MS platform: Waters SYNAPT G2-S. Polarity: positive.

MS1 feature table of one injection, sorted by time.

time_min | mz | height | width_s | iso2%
3.70 | 207.102 | 1.1e3 | 8 | -
3.70 | 328.211 | 8.9e2 | 4 | -
3.70 | 221.117 | 7.3e2 | 5 | -
3.70 | 182.118 | 5.1e2 | 5 | -
3.70 | 137.060 | 4.1e2 | 11 | -
3.72 | 281.149 | 5.2e3 | 5 | -
3.72 | 249.146 | 3.3e3 | 5 | -
3.72 | 239.139 | 2.0e3 | 4 | -
3.72 | 134.096 | 1.3e3 | 4 | -
3.72 | 176.107 | 1.2e3 | 4 | -
3.72 | 221.128 | 8.1e2 | 4 | -
3.72 | 221.154 | 4.1e2 | 27 | -
3.74 | 319.104 | 1.4e3 | 4 | -
3.74 | 236.135 | 1.0e3 | 7 | -
3.74 | 309.167 | 7.6e2 | 5 | -
3.74 | 263.138 | 6.0e2 | 4 | -
3.74 | 179.144 | 3.8e2 | 3 | -
3.74 | 161.133 | 3.6e2 | 11 | -
3.74 | 144.102 | 3.5e2 | 18 | -
3.75 | 135.117 | 7.6e3 | 5 | -
3.75 | 153.127 | 7.5e3 | 5 | -
3.75 | 149.132 | 7.1e3 | 5 | -
3.75 | 253.143 | 5.3e3 | 5 | -
3.75 | 206.154 | 5.3e3 | 5 | -
3.75 | 195.138 | 4.8e3 | 5 | -
3.75 | 181.086 | 4.3e3 | 5 | -
3.75 | 217.122 | 3.7e3 | 5 | -
3.75 | 118.050 | 3.5e3 | 5 | -
3.75 | 133.101 | 3.2e3 | 5 | -
3.75 | 308.118 | 2.9e3 | 5 | -
3.75 | 309.110 | 2.8e3 | 5 | -
3.75 | 135.080 | 2.7e3 | 5 | -
3.75 | 193.122 | 2.6e3 | 5 | -
3.75 | 189.128 | 1.9e3 | 5 | -
3.75 | 195.100 | 1.9e3 | 6 | -
3.75 | 267.120 | 1.8e3 | 8 | -
3.75 | 224.164 | 1.8e3 | 5 | -
3.75 | 323.182 | 1.6e3 | 5 | -
3.75 | 159.117 | 1.6e3 | 5 | -
3.75 | 207.138 | 1.3e3 | 5 | -
